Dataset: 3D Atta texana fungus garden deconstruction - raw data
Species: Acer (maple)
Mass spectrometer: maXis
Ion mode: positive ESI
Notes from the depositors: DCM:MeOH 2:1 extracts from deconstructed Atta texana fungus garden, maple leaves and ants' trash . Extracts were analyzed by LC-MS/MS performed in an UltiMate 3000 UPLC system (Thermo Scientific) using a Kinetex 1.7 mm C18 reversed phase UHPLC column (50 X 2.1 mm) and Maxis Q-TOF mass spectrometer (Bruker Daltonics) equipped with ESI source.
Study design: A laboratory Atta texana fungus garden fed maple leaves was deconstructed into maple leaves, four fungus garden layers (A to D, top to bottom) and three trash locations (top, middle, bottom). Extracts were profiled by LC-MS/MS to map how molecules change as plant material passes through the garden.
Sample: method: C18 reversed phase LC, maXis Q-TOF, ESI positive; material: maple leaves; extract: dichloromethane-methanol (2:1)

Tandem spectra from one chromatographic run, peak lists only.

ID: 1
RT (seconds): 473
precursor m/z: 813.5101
peak, mass, height
1, 109.102, 0.035
2, 184.074, 0.667
3, 317.212, 0.030
4, 503.372, 0.060
5, 519.291, 0.141
6, 520.301, 0.066
7, 535.285, 0.151
8, 536.297, 0.046
9, 811.501, 0.136
10, 813.511, 1.000
//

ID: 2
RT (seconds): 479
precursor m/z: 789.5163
peak, mass, height
1, 149.096, 0.052
2, 184.073, 1.000
3, 185.076, 0.061
4, 275.200, 0.162
5, 276.203, 0.024
6, 335.257, 0.167
7, 336.260, 0.037
8, 349.235, 0.062
9, 609.452, 0.080
10, 610.453, 0.038
//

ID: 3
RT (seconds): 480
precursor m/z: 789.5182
peak, mass, height
1, 149.097, 0.055
2, 184.073, 1.000
3, 185.076, 0.061
4, 257.189, 0.030
5, 275.200, 0.146
6, 276.204, 0.039
7, 335.259, 0.120
8, 336.259, 0.044
9, 349.238, 0.065
10, 609.450, 0.068
//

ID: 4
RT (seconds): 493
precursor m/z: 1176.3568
peak, mass, height
1, 299.063, 0.211
2, 355.069, 0.361
3, 357.066, 0.111
4, 371.095, 0.204
5, 429.091, 0.177
6, 430.089, 0.104
7, 597.415, 1.000
8, 598.416, 0.726
9, 599.411, 0.130
10, 1176.350, 0.111
//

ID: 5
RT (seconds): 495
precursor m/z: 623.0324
peak, mass, height
1, 331.954, 0.146
2, 393.971, 0.226
3, 413.978, 0.161
4, 415.975, 0.143
5, 455.988, 0.171
6, 475.994, 0.214
7, 477.990, 0.426
8, 540.006, 1.000
9, 558.018, 0.367
10, 623.032, 0.868
//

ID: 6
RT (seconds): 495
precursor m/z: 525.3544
peak, mass, height
1, 165.094, 0.062
2, 219.135, 0.071
3, 403.355, 0.146
4, 465.329, 0.151
5, 466.332, 0.079
6, 467.349, 0.409
7, 468.347, 0.087
8, 522.593, 0.266
9, 523.599, 0.136
10, 525.351, 1.000
//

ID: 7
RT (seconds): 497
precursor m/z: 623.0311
peak, mass, height
1, 331.955, 0.096
2, 393.970, 0.206
3, 413.977, 0.136
4, 415.972, 0.125
5, 455.987, 0.173
6, 475.992, 0.199
7, 477.990, 0.352
8, 540.006, 1.000
9, 558.016, 0.311
10, 623.031, 0.983
//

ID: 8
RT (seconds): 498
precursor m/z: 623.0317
peak, mass, height
1, 331.955, 0.108
2, 393.969, 0.211
3, 413.978, 0.130
4, 415.972, 0.129
5, 455.988, 0.194
6, 475.995, 0.230
7, 477.990, 0.374
8, 540.006, 0.981
9, 558.017, 0.337
10, 623.032, 1.000
//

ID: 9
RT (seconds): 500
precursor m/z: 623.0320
peak, mass, height
1, 461.232, 0.026
2, 477.988, 0.031
3, 540.007, 0.086
4, 558.017, 0.027
5, 561.286, 0.271
6, 562.289, 0.109
7, 563.291, 0.026
8, 593.277, 0.036
9, 621.306, 1.000
10, 623.032, 0.082
//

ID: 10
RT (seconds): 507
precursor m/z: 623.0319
peak, mass, height
1, 393.970, 0.079
2, 475.994, 0.088
3, 477.990, 0.141
4, 540.006, 0.358
5, 558.016, 0.136
6, 561.286, 0.935
7, 562.289, 0.372
8, 563.292, 0.077
9, 621.307, 1.000
10, 623.033, 0.403
//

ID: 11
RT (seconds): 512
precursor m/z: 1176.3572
peak, mass, height
1, 355.069, 1.000
2, 356.069, 0.631
3, 357.067, 0.314
4, 359.030, 0.605
5, 371.103, 0.809
6, 372.101, 0.318
7, 429.086, 0.407
8, 432.091, 0.249
9, 445.115, 0.413
10, 1174.347, 0.266
//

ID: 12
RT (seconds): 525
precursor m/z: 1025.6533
peak, mass, height
1, 161.131, 0.082
2, 239.092, 0.118
3, 299.065, 0.084
4, 309.173, 0.081
5, 309.280, 0.084
6, 335.259, 0.112
7, 355.071, 0.086
8, 359.018, 0.090
9, 545.375, 0.085
10, 1025.652, 1.000
//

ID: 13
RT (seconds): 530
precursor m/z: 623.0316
peak, mass, height
1, 393.970, 0.185
2, 413.977, 0.126
3, 415.972, 0.121
4, 455.987, 0.163
5, 475.994, 0.198
6, 477.989, 0.359
7, 540.006, 0.866
8, 541.009, 0.104
9, 558.017, 0.298
10, 623.032, 1.000
//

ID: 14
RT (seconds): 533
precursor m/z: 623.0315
peak, mass, height
1, 393.971, 0.204
2, 413.976, 0.125
3, 415.975, 0.124
4, 455.988, 0.199
5, 475.994, 0.218
6, 477.990, 0.360
7, 540.006, 0.998
8, 541.010, 0.129
9, 558.017, 0.308
10, 623.032, 1.000
//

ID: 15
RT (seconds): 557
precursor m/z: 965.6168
peak, mass, height
1, 239.092, 0.022
2, 335.260, 0.069
3, 336.259, 0.038
4, 341.305, 0.043
5, 681.349, 0.078
6, 682.356, 0.037
7, 683.365, 0.019
8, 687.395, 0.030
9, 688.399, 0.025
10, 965.618, 1.000
//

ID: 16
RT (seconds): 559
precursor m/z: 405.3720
peak, mass, height
1, 95.086, 0.253
2, 111.081, 0.422
3, 137.059, 0.679
4, 139.075, 0.835
5, 153.091, 0.530
6, 167.106, 0.479
7, 181.122, 0.466
8, 195.138, 0.414
9, 209.153, 0.294
10, 405.371, 1.000
//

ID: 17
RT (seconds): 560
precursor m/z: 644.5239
peak, mass, height
1, 137.060, 0.221
2, 147.115, 0.088
3, 213.163, 0.052
4, 231.175, 0.103
5, 249.183, 0.140
6, 250.188, 0.048
7, 277.179, 1.000
8, 278.180, 0.217
9, 295.190, 0.281
10, 296.198, 0.085
//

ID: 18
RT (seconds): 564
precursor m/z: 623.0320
peak, mass, height
1, 331.954, 0.121
2, 393.969, 0.191
3, 413.977, 0.160
4, 415.976, 0.105
5, 455.983, 0.205
6, 475.992, 0.228
7, 477.989, 0.337
8, 540.004, 1.000
9, 558.014, 0.329
10, 623.031, 0.889
//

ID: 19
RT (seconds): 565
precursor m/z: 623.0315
peak, mass, height
1, 393.971, 0.208
2, 413.977, 0.153
3, 415.975, 0.174
4, 455.988, 0.226
5, 475.993, 0.210
6, 477.989, 0.495
7, 540.006, 1.000
8, 541.006, 0.123
9, 558.019, 0.284
10, 623.032, 0.758
//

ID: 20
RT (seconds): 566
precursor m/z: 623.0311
peak, mass, height
1, 331.956, 0.151
2, 393.971, 0.264
3, 415.972, 0.197
4, 455.987, 0.233
5, 475.994, 0.171
6, 477.989, 0.381
7, 540.005, 1.000
8, 541.010, 0.129
9, 558.014, 0.377
10, 623.032, 0.823
//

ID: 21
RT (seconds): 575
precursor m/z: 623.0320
peak, mass, height
1, 331.957, 0.129
2, 393.968, 0.326
3, 415.974, 0.213
4, 455.987, 0.232
5, 475.993, 0.281
6, 477.990, 0.409
7, 540.006, 0.961
8, 541.005, 0.139
9, 558.016, 0.499
10, 623.032, 1.000
//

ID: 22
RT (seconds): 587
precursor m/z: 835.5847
peak, mass, height
1, 261.222, 0.150
2, 313.275, 0.324
3, 335.261, 0.246
4, 353.262, 0.111
5, 363.195, 0.307
6, 375.262, 0.112
7, 431.256, 0.111
8, 573.486, 0.264
9, 574.492, 0.142
10, 613.477, 1.000
//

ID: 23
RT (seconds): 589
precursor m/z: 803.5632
peak, mass, height
1, 125.097, 0.085
2, 161.132, 0.111
3, 169.104, 0.075
4, 184.076, 0.083
5, 335.260, 0.169
6, 342.305, 0.076
7, 519.294, 0.291
8, 520.295, 0.137
9, 525.341, 0.110
10, 803.564, 1.000
//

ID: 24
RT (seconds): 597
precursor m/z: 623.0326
peak, mass, height
1, 351.958, 0.132
2, 393.967, 0.220
3, 413.975, 0.159
4, 415.972, 0.166
5, 455.988, 0.221
6, 475.994, 0.200
7, 477.990, 0.449
8, 540.008, 0.972
9, 558.017, 0.444
10, 623.032, 1.000
//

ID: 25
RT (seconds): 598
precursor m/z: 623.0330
peak, mass, height
1, 393.971, 0.213
2, 413.975, 0.117
3, 415.972, 0.114
4, 455.989, 0.217
5, 475.996, 0.169
6, 477.990, 0.313
7, 540.006, 1.000
8, 541.006, 0.128
9, 558.018, 0.192
10, 623.031, 0.874
//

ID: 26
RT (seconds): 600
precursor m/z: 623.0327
peak, mass, height
1, 331.953, 0.153
2, 393.971, 0.160
3, 413.977, 0.168
4, 415.971, 0.184
5, 455.988, 0.216
6, 475.995, 0.227
7, 477.990, 0.397
8, 540.005, 1.000
9, 558.018, 0.314
10, 623.030, 0.889
//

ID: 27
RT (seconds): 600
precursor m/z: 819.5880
peak, mass, height
1, 135.115, 0.225
2, 295.132, 0.397
3, 313.271, 0.366
4, 335.258, 0.212
5, 363.193, 0.237
6, 557.358, 0.215
7, 583.377, 0.249
8, 801.577, 0.499
9, 802.585, 0.285
10, 819.583, 1.000
//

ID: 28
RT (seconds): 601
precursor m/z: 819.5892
peak, mass, height
1, 261.221, 0.264
2, 295.129, 0.517
3, 313.212, 0.217
4, 313.274, 0.341
5, 335.257, 0.337
6, 515.309, 0.237
7, 528.355, 0.226
8, 801.586, 0.494
9, 802.577, 0.430
10, 819.595, 1.000
//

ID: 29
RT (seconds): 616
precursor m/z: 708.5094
peak, mass, height
1, 439.204, 0.192
2, 495.265, 1.000
3, 496.268, 0.279
4, 551.327, 0.995
5, 552.331, 0.359
6, 553.336, 0.075
7, 607.389, 0.758
8, 608.393, 0.313
9, 663.452, 0.432
10, 664.456, 0.207
//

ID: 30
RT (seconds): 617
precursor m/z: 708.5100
peak, mass, height
1, 439.203, 0.163
2, 495.265, 0.920
3, 496.268, 0.269
4, 551.327, 1.000
5, 552.331, 0.344
6, 607.389, 0.830
7, 608.393, 0.323
8, 609.396, 0.076
9, 663.452, 0.481
10, 664.455, 0.221
//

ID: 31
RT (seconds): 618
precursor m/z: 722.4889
peak, mass, height
1, 439.201, 0.239
2, 495.265, 1.000
3, 496.271, 0.552
4, 551.330, 0.772
5, 552.331, 0.354
6, 607.391, 0.587
7, 608.395, 0.256
8, 621.489, 0.184
9, 663.453, 0.290
10, 685.436, 0.661
//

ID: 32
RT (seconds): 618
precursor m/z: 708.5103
peak, mass, height
1, 439.203, 0.195
2, 495.265, 1.000
3, 496.269, 0.285
4, 551.327, 0.898
5, 552.331, 0.300
6, 553.336, 0.057
7, 607.390, 0.652
8, 608.395, 0.258
9, 663.453, 0.343
10, 664.455, 0.153
//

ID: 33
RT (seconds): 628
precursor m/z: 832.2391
peak, mass, height
1, 167.055, 0.306
2, 225.043, 0.232
3, 239.095, 0.673
4, 299.061, 0.735
5, 300.062, 0.156
6, 355.069, 1.000
7, 356.069, 0.333
8, 357.067, 0.174
9, 359.028, 0.296
10, 415.035, 0.189
//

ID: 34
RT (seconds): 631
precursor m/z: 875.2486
peak, mass, height
1, 167.055, 0.226
2, 225.043, 0.223
3, 239.095, 0.549
4, 299.060, 0.587
5, 300.063, 0.210
6, 355.070, 1.000
7, 356.069, 0.349
8, 357.066, 0.168
9, 359.027, 0.246
10, 415.037, 0.222
//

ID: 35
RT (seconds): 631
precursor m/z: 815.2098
peak, mass, height
1, 167.055, 0.323
2, 225.041, 0.201
3, 239.095, 0.678
4, 262.251, 0.242
5, 285.008, 0.318
6, 299.062, 0.810
7, 300.061, 0.170
8, 355.070, 1.000
9, 356.067, 0.271
10, 359.030, 0.346
//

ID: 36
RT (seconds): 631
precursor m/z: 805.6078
peak, mass, height
1, 161.130, 0.032
2, 162.134, 0.026
3, 184.074, 0.053
4, 187.155, 0.032
5, 206.022, 0.038
6, 242.096, 0.029
7, 296.175, 0.031
8, 762.932, 0.027
9, 803.592, 0.106
10, 805.612, 1.000
//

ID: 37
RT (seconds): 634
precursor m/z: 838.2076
peak, mass, height
1, 167.057, 0.365
2, 239.095, 0.811
3, 241.092, 0.387
4, 299.061, 0.917
5, 300.064, 0.504
6, 301.061, 0.617
7, 355.070, 0.848
8, 356.071, 0.690
9, 357.069, 1.000
10, 361.028, 0.345
//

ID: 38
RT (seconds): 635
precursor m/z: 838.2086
peak, mass, height
1, 167.056, 0.592
2, 239.094, 0.824
3, 240.096, 0.452
4, 299.062, 0.874
5, 300.062, 0.456
6, 301.063, 0.661
7, 355.070, 0.902
8, 356.071, 0.709
9, 357.068, 1.000
10, 358.069, 0.448
//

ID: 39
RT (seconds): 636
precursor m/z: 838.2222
peak, mass, height
1, 167.056, 0.511
2, 239.095, 0.765
3, 240.096, 0.432
4, 299.062, 1.000
5, 300.062, 0.443
6, 301.059, 0.634
7, 355.069, 0.756
8, 356.072, 0.753
9, 357.068, 0.960
10, 358.068, 0.507
//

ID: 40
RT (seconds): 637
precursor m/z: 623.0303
peak, mass, height
1, 331.955, 0.212
2, 415.974, 0.143
3, 455.982, 0.272
4, 457.982, 0.173
5, 475.997, 0.265
6, 477.985, 0.413
7, 540.004, 1.000
8, 541.020, 0.149
9, 558.017, 0.249
10, 623.036, 0.823
//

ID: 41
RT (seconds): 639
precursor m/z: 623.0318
peak, mass, height
1, 204.975, 0.183
2, 331.948, 0.141
3, 334.934, 0.172
4, 351.962, 0.215
5, 415.974, 0.218
6, 475.994, 0.198
7, 477.986, 0.537
8, 540.006, 0.976
9, 558.011, 0.371
10, 623.026, 1.000
//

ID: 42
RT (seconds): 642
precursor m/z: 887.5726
peak, mass, height
1, 239.095, 0.193
2, 515.245, 0.216
3, 549.251, 0.445
4, 575.264, 0.255
5, 576.265, 0.206
6, 608.258, 0.399
7, 609.269, 1.000
8, 610.277, 0.362
9, 615.496, 0.329
10, 887.569, 0.760
//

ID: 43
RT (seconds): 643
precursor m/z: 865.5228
peak, mass, height
1, 533.255, 0.534
2, 534.266, 0.172
3, 592.267, 0.502
4, 593.274, 1.000
5, 594.280, 0.250
6, 595.278, 0.107
7, 641.527, 0.063
8, 861.476, 0.055
9, 863.500, 0.114
10, 865.524, 0.843
//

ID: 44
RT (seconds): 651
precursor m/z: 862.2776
peak, mass, height
1, 105.071, 0.036
2, 237.078, 1.000
3, 238.078, 0.206
4, 239.084, 0.103
5, 295.111, 0.035
6, 311.097, 0.075
7, 312.105, 0.030
8, 583.250, 0.066
9, 605.243, 0.037
10, 607.252, 0.049
//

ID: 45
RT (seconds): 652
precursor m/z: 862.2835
peak, mass, height
1, 225.041, 0.068
2, 237.080, 1.000
3, 238.082, 0.289
4, 239.073, 0.264
5, 250.054, 0.052
6, 299.058, 0.058
7, 311.094, 0.097
8, 313.115, 0.039
9, 583.251, 0.048
10, 607.245, 0.051
//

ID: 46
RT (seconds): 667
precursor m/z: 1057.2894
peak, mass, height
1, 225.050, 0.299
2, 239.095, 0.377
3, 240.095, 0.344
4, 299.064, 0.535
5, 355.072, 1.000
6, 356.070, 0.716
7, 357.069, 0.468
8, 359.028, 0.520
9, 371.101, 0.372
10, 430.090, 0.295
//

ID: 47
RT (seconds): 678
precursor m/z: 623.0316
peak, mass, height
1, 311.299, 0.193
2, 331.956, 0.429
3, 393.976, 0.208
4, 415.981, 0.307
5, 475.997, 0.324
6, 477.986, 0.450
7, 540.006, 0.945
8, 540.997, 0.319
9, 558.027, 0.315
10, 623.026, 1.000
//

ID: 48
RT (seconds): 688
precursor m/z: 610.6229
peak, mass, height
1, 281.296, 0.218
2, 282.279, 1.000
3, 283.282, 0.250
4, 299.307, 0.328
5, 300.305, 0.077
6, 309.328, 0.255
7, 310.310, 0.954
8, 311.313, 0.291
9, 327.335, 0.449
10, 565.568, 0.104
//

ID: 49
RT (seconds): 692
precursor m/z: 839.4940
peak, mass, height
1, 135.119, 0.058
2, 192.184, 0.057
3, 262.252, 0.075
4, 279.059, 0.056
5, 301.213, 0.071
6, 356.057, 0.052
7, 583.246, 0.168
8, 584.261, 0.158
9, 613.483, 0.083
10, 839.492, 1.000
//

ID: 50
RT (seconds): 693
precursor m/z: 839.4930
peak, mass, height
1, 164.147, 0.056
2, 166.062, 0.063
3, 175.149, 0.079
4, 239.090, 0.058
5, 583.262, 0.235
6, 584.255, 0.095
7, 614.493, 0.057
8, 615.499, 0.072
9, 627.467, 0.055
10, 839.493, 1.000
//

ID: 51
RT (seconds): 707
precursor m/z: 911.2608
peak, mass, height
1, 225.044, 0.610
2, 239.095, 0.977
3, 240.095, 0.555
4, 299.062, 0.698
5, 355.067, 0.912
6, 356.071, 0.770
7, 357.069, 0.547
8, 359.030, 1.000
9, 429.091, 0.541
10, 430.088, 0.570
//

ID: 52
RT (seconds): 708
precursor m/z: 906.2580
peak, mass, height
1, 167.055, 0.418
2, 225.043, 0.350
3, 239.096, 1.000
4, 299.061, 0.756
5, 355.070, 0.955
6, 356.071, 0.316
7, 359.029, 0.726
8, 360.028, 0.209
9, 429.089, 0.640
10, 430.089, 0.305
//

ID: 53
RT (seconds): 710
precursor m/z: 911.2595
peak, mass, height
1, 167.056, 0.514
2, 225.042, 0.820
3, 239.097, 1.000
4, 299.064, 0.756
5, 301.060, 0.551
6, 355.068, 0.930
7, 356.070, 0.844
8, 357.066, 0.780
9, 359.030, 0.626
10, 431.086, 0.647
//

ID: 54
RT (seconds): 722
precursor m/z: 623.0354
peak, mass, height
1, 351.960, 0.371
2, 353.953, 0.197
3, 393.969, 0.253
4, 455.987, 0.193
5, 475.999, 0.266
6, 477.993, 0.580
7, 540.009, 0.855
8, 558.022, 0.361
9, 621.407, 0.263
10, 623.038, 1.000
//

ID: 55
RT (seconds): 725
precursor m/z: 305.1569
peak, mass, height
1, 102.090, 0.070
2, 115.964, 0.064
3, 134.992, 0.084
4, 160.112, 0.052
5, 210.081, 0.057
6, 288.153, 0.063
7, 303.171, 0.066
8, 305.158, 1.000
//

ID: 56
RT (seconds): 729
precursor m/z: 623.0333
peak, mass, height
1, 331.953, 0.128
2, 393.972, 0.217
3, 413.980, 0.165
4, 415.972, 0.136
5, 455.987, 0.171
6, 475.993, 0.240
7, 477.993, 0.378
8, 540.007, 0.982
9, 558.016, 0.380
10, 623.032, 1.000
//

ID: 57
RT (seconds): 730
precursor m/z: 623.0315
peak, mass, height
1, 331.954, 0.114
2, 393.971, 0.196
3, 413.975, 0.132
4, 455.989, 0.193
5, 475.995, 0.202
6, 477.990, 0.387
7, 540.007, 0.983
8, 541.008, 0.133
9, 558.017, 0.337
10, 623.032, 1.000
//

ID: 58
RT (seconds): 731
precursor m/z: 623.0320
peak, mass, height
1, 331.954, 0.133
2, 393.970, 0.259
3, 413.978, 0.188
4, 415.971, 0.152
5, 455.988, 0.213
6, 475.994, 0.242
7, 477.990, 0.369
8, 540.006, 0.982
9, 558.016, 0.358
10, 623.031, 1.000
//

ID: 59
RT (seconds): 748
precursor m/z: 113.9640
peak, mass, height
1, 108.070, 1.000
//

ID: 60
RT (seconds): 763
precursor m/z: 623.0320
peak, mass, height
1, 331.954, 0.135
2, 393.969, 0.237
3, 413.977, 0.164
4, 415.972, 0.153
5, 455.988, 0.218
6, 475.994, 0.260
7, 477.989, 0.410
8, 540.007, 1.000
9, 558.016, 0.355
10, 623.032, 0.914
//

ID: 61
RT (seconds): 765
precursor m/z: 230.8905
peak, mass, height
1, 124.087, 1.000
2, 149.082, 0.354
3, 156.897, 0.257
4, 163.989, 0.299
5, 164.982, 0.286
6, 173.016, 0.318
7, 182.926, 0.442
8, 185.959, 0.243
9, 189.114, 0.260
10, 202.130, 0.240
//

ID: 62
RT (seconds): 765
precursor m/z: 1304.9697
peak, mass, height
1, 622.027, 0.245
2, 683.949, 0.280
3, 685.950, 0.122
4, 701.959, 1.000
5, 702.958, 0.203
6, 703.962, 0.485
7, 704.970, 0.138
8, 711.966, 0.115
9, 713.956, 0.122
10, 1304.978, 0.472
//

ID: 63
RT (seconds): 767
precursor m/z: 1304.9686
peak, mass, height
1, 622.025, 0.235
2, 683.953, 0.162
3, 685.944, 0.137
4, 701.963, 1.000
5, 702.960, 0.199
6, 703.969, 0.390
7, 711.960, 0.205
8, 724.972, 0.128
9, 1181.024, 0.112
10, 1304.967, 0.247
//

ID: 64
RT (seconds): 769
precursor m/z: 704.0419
peak, mass, height
1, 223.890, 0.052
2, 393.969, 0.062
3, 506.928, 0.053
4, 553.942, 0.059
5, 602.032, 0.084
6, 622.029, 0.156
7, 644.010, 1.000
8, 645.008, 0.107
9, 647.936, 0.056
10, 652.799, 0.065
//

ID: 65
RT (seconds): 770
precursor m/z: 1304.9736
peak, mass, height
1, 622.027, 0.240
2, 683.960, 0.235
3, 701.962, 1.000
4, 702.960, 0.187
5, 703.953, 0.316
6, 705.966, 0.142
7, 711.967, 0.132
8, 799.866, 0.079
9, 856.291, 0.111
10, 1304.984, 0.140
//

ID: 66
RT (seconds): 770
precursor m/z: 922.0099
peak, mass, height
1, 103.052, 0.083
2, 365.987, 0.067
3, 564.301, 0.070
4, 599.647, 0.091
5, 622.033, 0.263
6, 623.029, 0.091
7, 644.014, 0.095
8, 722.972, 0.081
9, 731.970, 0.076
10, 922.015, 1.000
//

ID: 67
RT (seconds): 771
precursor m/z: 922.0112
peak, mass, height
1, 301.143, 0.090
2, 602.018, 0.064
3, 622.033, 0.380
4, 677.107, 0.064
5, 680.008, 0.065
6, 715.822, 0.076
7, 735.340, 0.069
8, 739.537, 0.069
9, 843.024, 0.069
10, 922.013, 1.000
//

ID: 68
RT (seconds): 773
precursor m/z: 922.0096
peak, mass, height
1, 303.080, 0.065
2, 497.774, 0.062
3, 539.989, 0.059
4, 548.656, 0.072
5, 622.024, 0.172
6, 654.897, 0.088
7, 705.976, 0.091
8, 862.780, 0.065
9, 885.624, 0.086
10, 922.008, 1.000
//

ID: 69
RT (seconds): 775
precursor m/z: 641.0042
peak, mass, height
1, 132.987, 0.265
2, 376.954, 0.286
3, 406.008, 0.269
4, 460.752, 0.299
5, 519.791, 0.303
6, 564.702, 0.278
7, 602.027, 1.000
8, 622.033, 0.329
9, 623.031, 0.363
10, 641.002, 0.406
//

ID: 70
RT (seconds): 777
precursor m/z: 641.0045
peak, mass, height
1, 119.085, 0.153
2, 132.984, 0.151
3, 234.934, 0.137
4, 346.936, 0.155
5, 406.907, 0.133
6, 602.023, 1.000
7, 602.770, 0.126
8, 606.213, 0.135
9, 631.080, 0.151
10, 637.976, 0.182
//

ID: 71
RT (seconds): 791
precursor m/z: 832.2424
peak, mass, height
1, 167.056, 0.278
2, 225.042, 0.157
3, 239.095, 0.589
4, 240.096, 0.210
5, 299.062, 0.621
6, 300.062, 0.220
7, 355.072, 1.000
8, 356.069, 0.222
9, 359.030, 0.393
10, 415.035, 0.274
//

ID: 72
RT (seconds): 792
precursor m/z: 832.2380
peak, mass, height
1, 167.056, 0.192
2, 225.042, 0.221
3, 239.094, 0.478
4, 281.053, 0.185
5, 285.011, 0.194
6, 299.064, 0.625
7, 355.069, 1.000
8, 356.071, 0.249
9, 359.029, 0.271
10, 415.034, 0.235
//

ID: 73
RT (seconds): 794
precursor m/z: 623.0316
peak, mass, height
1, 331.954, 0.132
2, 393.970, 0.231
3, 413.976, 0.120
4, 415.972, 0.153
5, 455.988, 0.202
6, 475.992, 0.228
7, 477.989, 0.390
8, 540.005, 1.000
9, 558.016, 0.348
10, 623.031, 0.907
//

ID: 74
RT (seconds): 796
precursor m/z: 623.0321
peak, mass, height
1, 393.968, 0.213
2, 413.976, 0.141
3, 415.972, 0.159
4, 455.985, 0.176
5, 475.992, 0.226
6, 477.988, 0.402
7, 540.004, 1.000
8, 541.007, 0.124
9, 558.015, 0.373
10, 623.030, 0.963
//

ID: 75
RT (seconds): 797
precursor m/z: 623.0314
peak, mass, height
1, 331.954, 0.129
2, 393.971, 0.209
3, 413.977, 0.155
4, 415.972, 0.140
5, 455.988, 0.192
6, 475.993, 0.234
7, 477.989, 0.371
8, 540.006, 1.000
9, 558.016, 0.339
10, 623.031, 0.866
//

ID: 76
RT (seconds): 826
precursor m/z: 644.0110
peak, mass, height
1, 125.993, 0.087
2, 210.927, 0.064
3, 408.866, 0.069
4, 418.037, 0.068
5, 433.388, 0.084
6, 464.817, 0.059
7, 517.999, 0.083
8, 602.023, 0.284
9, 619.960, 0.058
10, 644.012, 1.000
//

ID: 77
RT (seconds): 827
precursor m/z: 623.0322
peak, mass, height
1, 393.971, 0.249
2, 413.977, 0.144
3, 415.972, 0.136
4, 455.987, 0.204
5, 475.993, 0.239
6, 477.990, 0.392
7, 540.006, 1.000
8, 541.009, 0.124
9, 558.016, 0.364
10, 623.033, 0.909
//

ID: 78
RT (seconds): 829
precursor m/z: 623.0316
peak, mass, height
1, 331.954, 0.115
2, 393.971, 0.219
3, 413.976, 0.154
4, 415.972, 0.127
5, 455.987, 0.186
6, 475.993, 0.222
7, 477.990, 0.349
8, 540.006, 1.000
9, 558.017, 0.317
10, 623.030, 0.820
//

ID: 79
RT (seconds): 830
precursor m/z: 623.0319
peak, mass, height
1, 331.953, 0.136
2, 393.970, 0.225
3, 413.976, 0.136
4, 455.987, 0.219
5, 475.994, 0.261
6, 477.989, 0.421
7, 540.006, 1.000
8, 541.006, 0.144
9, 558.016, 0.335
10, 623.032, 0.864
//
